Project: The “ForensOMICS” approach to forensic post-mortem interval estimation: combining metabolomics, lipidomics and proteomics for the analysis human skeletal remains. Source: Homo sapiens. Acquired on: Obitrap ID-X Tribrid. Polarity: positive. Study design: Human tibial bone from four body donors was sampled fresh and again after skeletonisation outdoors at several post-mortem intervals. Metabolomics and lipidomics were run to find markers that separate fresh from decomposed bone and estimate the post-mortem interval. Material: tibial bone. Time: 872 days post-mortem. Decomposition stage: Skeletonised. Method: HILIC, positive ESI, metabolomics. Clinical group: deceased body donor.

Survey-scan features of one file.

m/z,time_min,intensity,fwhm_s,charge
726.5220,4.54,3.0e5,15,-
594.4436,4.54,2.4e5,27,-
174.1483,4.54,2.3e5,6,1
778.0436,4.54,2.2e5,14,-
491.3729,4.54,2.1e5,9,-
800.0568,4.54,1.8e5,4,1
577.3649,4.54,1.8e5,4,2
203.1384,4.54,1.7e5,6,-
533.7163,4.54,1.6e5,9,-
255.1807,4.54,1.4e5,6,-
731.9580,4.54,1.4e5,4,-
920.6847,4.54,1.3e5,4,1
709.9450,4.54,1.2e5,23,-
607.0930,4.54,1.2e5,12,3
727.0234,4.54,1.1e5,8,-
528.4047,4.54,1.1e5,18,-
797.4954,4.54,1.0e5,5,-
521.3339,4.54,9.2e4,8,-
182.0894,4.54,9.0e4,4,-
700.5546,4.54,8.8e4,4,-
394.3518,4.54,8.6e4,81,-
901.6225,4.54,8.5e4,8,-
468.3882,4.54,8.3e4,5,-
636.4443,4.54,8.2e4,6,-
622.4390,4.54,8.2e4,13,-
596.7108,4.54,8.1e4,13,3
582.0354,4.54,7.8e4,6,-
923.6357,4.54,7.7e4,5,-
538.3437,4.54,7.5e4,7,-
656.5288,4.54,7.5e4,5,-
612.4242,4.54,6.9e4,4,-
865.5934,4.54,6.8e4,6,-
146.0919,4.54,6.6e4,4,-
864.0344,4.54,5.8e4,3,-
625.7269,4.54,5.6e4,4,-
946.1506,4.54,5.4e4,5,-
583.7431,4.54,5.2e4,4,-
886.0488,4.54,4.8e4,7,-
537.5338,4.54,4.8e4,26,-
375.3464,4.54,4.7e4,13,-
637.1128,4.54,4.6e4,7,-
464.6324,4.54,4.5e4,6,-
228.2315,4.54,4.2e4,13,-
859.1009,4.54,4.0e4,10,-
423.7761,4.54,3.9e4,17,-
627.0999,4.54,3.9e4,15,-
380.3367,4.54,3.9e4,125,-
578.7455,4.54,3.8e4,14,-
143.0810,4.55,5.4e4,5,-
525.0417,4.56,5.6e4,5,-
385.3786,4.56,3.8e4,15,-
505.3886,4.57,4.1e5,134,-
563.0668,4.57,2.0e5,10,1
216.1587,4.57,1.4e5,6,-
843.5800,4.57,1.4e5,4,-
611.3851,4.57,1.1e5,2,-
549.0606,4.57,9.5e4,9,-
583.4082,4.57,9.3e4,6,-
773.6153,4.57,9.2e4,7,-
249.1226,4.57,7.1e4,6,-
902.6250,4.57,6.9e4,9,-
197.0915,4.57,6.2e4,9,-
329.1810,4.57,6.1e4,5,-
408.3677,4.57,6.0e4,9,-
554.3919,4.57,5.8e4,17,-
697.4383,4.57,5.7e4,4,-
351.1633,4.57,5.4e4,5,-
666.1296,4.57,4.4e4,8,-
710.4949,4.57,4.3e4,5,-
483.4074,4.57,4.2e4,4,-
924.6397,4.57,4.0e4,13,-
201.1591,4.57,4.0e4,5,-
600.4303,4.57,4.0e4,7,-
339.1655,4.57,4.0e4,26,-
627.4344,4.57,3.9e4,21,-
114.1021,4.57,3.8e4,6,-
598.4184,4.58,4.0e4,8,-
173.1279,4.61,4.9e4,8,-
138.0657,4.63,1.0e5,6,-
464.2989,4.63,9.2e4,3,-
266.1103,4.63,7.5e4,5,-
360.2374,4.63,7.1e4,9,-
195.1122,4.63,6.9e4,5,-
523.6687,4.63,6.7e4,3,-
386.2533,4.63,5.8e4,6,-
479.6425,4.63,5.2e4,9,-
289.2364,4.63,5.0e4,8,-
219.0346,4.63,5.0e4,6,-
201.0240,4.63,4.9e4,3,-
550.9191,4.63,4.4e4,20,-
103.0862,4.63,4.3e4,11,-
314.1136,4.63,4.2e4,5,-
244.1284,4.63,4.2e4,4,-
422.2005,4.64,4.4e4,6,-
173.4596,4.66,1.1e5,4,-
260.1848,4.66,5.1e4,10,-
127.0974,4.69,2.1e5,6,-
170.1283,4.69,4.4e4,5,-
238.0791,4.70,1.1e5,5,-
138.0909,4.70,4.2e4,7,-
